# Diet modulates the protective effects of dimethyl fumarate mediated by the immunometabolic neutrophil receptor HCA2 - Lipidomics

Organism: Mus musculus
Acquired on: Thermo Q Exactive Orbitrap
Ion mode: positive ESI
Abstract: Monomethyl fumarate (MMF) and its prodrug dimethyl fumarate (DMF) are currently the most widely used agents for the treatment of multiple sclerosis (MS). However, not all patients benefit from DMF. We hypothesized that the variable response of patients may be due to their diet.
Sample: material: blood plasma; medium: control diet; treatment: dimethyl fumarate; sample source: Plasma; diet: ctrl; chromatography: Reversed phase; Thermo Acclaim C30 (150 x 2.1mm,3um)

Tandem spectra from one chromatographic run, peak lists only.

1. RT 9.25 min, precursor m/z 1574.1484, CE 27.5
++++ 50-100%: 184.0739
+ 0-5%: 124.9995 146.9818 185.0768

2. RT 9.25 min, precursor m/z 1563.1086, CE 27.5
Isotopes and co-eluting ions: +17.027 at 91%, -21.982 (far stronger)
++++ 50-100%: 146.9821 597.4883 621.4854 721.4797 780.5490
+++ 20-50%: 184.0732 198.0898 575.5070 622.4897 623.5042 745.4810 747.4982 804.5544 806.5779
++ 5-20%: 182.9786 189.0019 222.1454 366.4330 497.1042 598.4952 599.5094 601.5275 647.5071 746.4915 805.5565 874.0334 1286.6267 1404.4390

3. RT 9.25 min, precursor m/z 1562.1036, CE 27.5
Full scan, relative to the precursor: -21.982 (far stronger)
++++ 50-100%: 146.9822 597.4903 621.4860
+++ 20-50%: 184.0744 721.4825 780.5644
++ 5-20%: 118.2075 125.4393 126.8498 142.9123 143.5481 165.7426 198.0895 248.4098 499.7431 502.3351 745.4791 980.1288

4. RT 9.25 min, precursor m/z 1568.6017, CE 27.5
++++ 50-100%: 184.0739
+ 0-5%: 125.0001 784.5868

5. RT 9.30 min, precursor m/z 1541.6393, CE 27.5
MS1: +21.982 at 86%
++++ 50-100%: 184.0739

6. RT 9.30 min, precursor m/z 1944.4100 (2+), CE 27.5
++++ 50-100%: 597.4873 623.5024 721.4799 780.5539 806.5692
+++ 20-50%: 598.4903 624.5066 722.4838 747.4962 781.5566 807.5741
++ 5-20%: 575.5039 576.5085 601.5175 748.4976 782.5587
+ 0-5%: 465.2405 599.4976 723.4907 749.5024 808.5785 1564.1315 1565.1416

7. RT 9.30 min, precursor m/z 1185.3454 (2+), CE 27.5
++++ 50-100%: 597.4869 623.5023 747.4965 806.5698
+++ 20-50%: 601.5195 624.5062 721.4814 748.4998 780.5518 807.5710
++ 5-20%: 198.0894 465.2399 575.5028 598.4904 602.5263 722.4818 781.5615
+ 0-5%: 507.8845 576.5106 623.6052

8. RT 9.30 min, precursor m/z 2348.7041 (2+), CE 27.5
++++ 50-100%: 623.5026 747.4952 780.5538 806.5691
+++ 20-50%: 597.4875 721.4817 781.5562 807.5743
++ 5-20%: 575.5088 598.4922 601.5245 621.4958 624.5079 647.5013 722.4868 748.4996 804.5552 1564.1216 1565.1450
+ 0-5%: 576.5134 745.4798 771.4915 782.5599 1590.1375 1591.1671 1936.6511 2002.3986 2792.6460

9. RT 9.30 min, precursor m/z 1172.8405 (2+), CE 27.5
++++ 50-100%: 597.4871 623.5023 721.4803 780.5532
+++ 20-50%: 575.5044 598.4908 747.4958 781.5583 806.5698
++ 5-20%: 198.0900 465.2411 576.5106 601.5240 624.5063 722.4808 748.5023 807.5737
+ 0-5%: 602.5280

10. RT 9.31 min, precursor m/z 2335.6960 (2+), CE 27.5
++++ 50-100%: 597.4869 623.5036 721.4815 780.5540 806.5684
+++ 20-50%: 747.4970 781.5565 807.5707
++ 5-20%: 465.2369 575.5087 576.5122 598.4900 601.5226 621.4941 624.5024 722.4917 748.5056 782.5697 1538.1107 1564.1425 1565.1434 4318.8530
+ 0-5%: 421.6665 599.4976 745.4816 804.5620 2109.3098 3075.9819

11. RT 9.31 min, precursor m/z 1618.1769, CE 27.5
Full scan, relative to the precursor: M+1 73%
++++ 50-100%: 184.0739
+ 0-5%: 125.0002 146.9818 185.0771 597.4864

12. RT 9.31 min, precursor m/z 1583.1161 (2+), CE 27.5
++++ 50-100%: 502.3320 597.4907 623.5090 721.4896 780.5504 806.5724
+++ 20-50%: 503.3284 575.5042 598.4926 624.5078 659.5076 722.4868 747.5042 781.5637 782.5511 783.5051 842.5681 941.0194 1119.5186 1175.5096 1240.9937 1427.4198 1522.2708 1586.6846 3046.5627
++ 5-20%: 417.5449 573.1227 636.0370

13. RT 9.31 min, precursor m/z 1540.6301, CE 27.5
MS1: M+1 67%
++++ 50-100%: 184.0739
++ 5-20%: 146.9822 597.4865 598.4899
+ 0-5%: 125.0001 721.4819 780.5497

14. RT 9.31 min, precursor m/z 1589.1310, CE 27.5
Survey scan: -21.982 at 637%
++++ 50-100%: 146.9822 184.0740 623.5021
+++ 20-50%: 575.5068 597.4874 621.4877 647.5054 721.4785 747.4966 780.5569 806.5707
++ 5-20%: 149.2108 198.0897 277.5932 507.9308 598.4922 601.5227 622.4946 624.5108 648.5090 671.5149 745.4839 805.5536 831.6010 1158.3026
+ 0-5%: 126.6051 142.1947

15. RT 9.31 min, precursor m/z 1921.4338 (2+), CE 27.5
++++ 50-100%: 597.4906 721.4811 758.5714 780.5547
+++ 20-50%: 598.4883 623.5048 722.4838 781.5652 782.5655 784.5855 806.5704 1893.4948
++ 5-20%: 773.5883 791.6378 1752.8419

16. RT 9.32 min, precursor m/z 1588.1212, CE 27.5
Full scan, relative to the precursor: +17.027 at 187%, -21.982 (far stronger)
++++ 50-100%: 146.9823 184.0742 597.4854 621.4907 623.5076
+++ 20-50%: 647.5068 721.4796 745.4855 747.5038 780.5599 804.5612 806.5784 830.5760
++ 5-20%: 110.9208 115.9724 125.0007 236.8000 254.2028 269.1983 297.9710 341.5966 354.1489 575.5120 601.5253 781.5706

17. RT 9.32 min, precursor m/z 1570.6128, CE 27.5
++++ 50-100%: 184.0739
++ 5-20%: 185.0773
+ 0-5%: 125.0002

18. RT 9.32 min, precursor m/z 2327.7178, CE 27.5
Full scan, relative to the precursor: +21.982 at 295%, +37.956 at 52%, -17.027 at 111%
++++ 50-100%: 184.0739
++ 5-20%: 185.0772 597.4894 623.5066 624.5106 721.4775 780.5526 784.5914 806.5732
+ 0-5%: 198.0893 598.4884 747.4984 758.5709 781.5580 807.5757

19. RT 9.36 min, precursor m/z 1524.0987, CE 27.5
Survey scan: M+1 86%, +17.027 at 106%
++++ 50-100%: 184.0738

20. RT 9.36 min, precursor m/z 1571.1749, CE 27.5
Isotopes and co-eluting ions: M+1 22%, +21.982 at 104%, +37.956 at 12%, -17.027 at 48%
++++ 50-100%: 184.0738
++ 5-20%: 185.0772
+ 0-5%: 125.0002 146.9822 186.0790

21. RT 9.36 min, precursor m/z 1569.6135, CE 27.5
++++ 50-100%: 184.0739
++ 5-20%: 185.0773
+ 0-5%: 125.0001

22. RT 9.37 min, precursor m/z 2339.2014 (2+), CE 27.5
++++ 50-100%: 597.4838 623.5016 721.4828 780.5597 806.5685
+++ 20-50%: 598.4911 624.5099 722.4819 747.5004 781.5579 782.5673 807.5708 3073.2603
++ 5-20%: 392.0945 468.3873 497.2196 575.4977 588.6012 748.4985 784.5813 808.5966 1035.2960 1117.8118 1421.0201 1445.1968 3995.9551

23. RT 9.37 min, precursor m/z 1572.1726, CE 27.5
++++ 50-100%: 184.0739
+++ 20-50%: 623.5014
++ 5-20%: 146.9823 185.0776 186.0782 597.4916 747.4960 806.5724
+ 0-5%: 124.9997 198.0889 598.4945 721.4851 781.5561 786.5865 914.5263

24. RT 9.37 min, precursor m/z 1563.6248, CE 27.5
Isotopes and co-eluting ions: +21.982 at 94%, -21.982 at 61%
++++ 50-100%: 146.9822 597.4875 623.5034
+++ 20-50%: 184.0738 575.5050 621.4867 721.4803 747.4948 780.5536 806.5651
++ 5-20%: 198.0895 465.2393 576.5076 598.4890 601.5244 622.4947 722.4861 745.4843 746.4877 804.5527 933.1626 1129.5707
+ 0-5%: 292.9040 297.7609 624.5134 863.7820

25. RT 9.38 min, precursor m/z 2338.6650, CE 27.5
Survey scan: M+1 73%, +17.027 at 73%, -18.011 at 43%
++++ 50-100%: 184.0737 597.4884 623.5007 780.5578
+++ 20-50%: 198.0893 598.4893 601.5197 624.5043 721.4831 747.4986 806.5670 2092.0227
++ 5-20%: 200.6368 215.0799 339.3968 402.2195 610.5289 1057.6770 1558.9406

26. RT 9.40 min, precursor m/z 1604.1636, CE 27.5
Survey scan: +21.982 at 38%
++++ 50-100%: 184.0739
++ 5-20%: 146.9815 597.4867
+ 0-5%: 124.9997 623.5092 624.5060

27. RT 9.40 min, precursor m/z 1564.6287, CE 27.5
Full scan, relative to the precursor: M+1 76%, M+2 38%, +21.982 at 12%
++++ 50-100%: 146.9821 597.4868 623.5025 721.4807
+++ 20-50%: 184.0738 575.5050 601.5204 747.4951 780.5541 806.5675
++ 5-20%: 198.0894 465.2394 598.4913 624.5028 722.4858 748.5027 781.5579
+ 0-5%: 621.4896 622.4916 807.5801

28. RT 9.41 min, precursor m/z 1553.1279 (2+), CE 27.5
++++ 50-100%: 597.4879 598.4921 780.5491
+++ 20-50%: 575.5103 623.5065 624.5078 721.4811 722.4857 747.5018 781.5596 806.5744
++ 5-20%: 329.9539 352.5829 388.5690 451.6638 502.3331 601.5268 707.5959 785.5839 819.1995 1209.9573 2281.2019

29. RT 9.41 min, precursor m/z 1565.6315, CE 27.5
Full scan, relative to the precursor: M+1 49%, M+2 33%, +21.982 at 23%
++++ 50-100%: 146.9821 184.0738 597.4867 623.5018
+++ 20-50%: 598.4906 624.5067 721.4805 747.4966 780.5532
++ 5-20%: 198.0897 465.2404 575.5062 576.5082 601.5196 602.5250 722.4839 748.4988 781.5571 806.5648 807.5704
+ 0-5%: 124.9999 188.0084 597.5805 599.4982 625.5124 782.5627 808.5895

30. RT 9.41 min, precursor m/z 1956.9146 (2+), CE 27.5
++++ 50-100%: 597.4858 623.5045 747.4976 780.5513 806.5672
+++ 20-50%: 575.5104 598.4951 624.5089 721.4785 722.4832 748.4979 781.5627 807.5717
++ 5-20%: 481.4711 601.5237 621.4845 647.5070 1564.1320 2137.0640
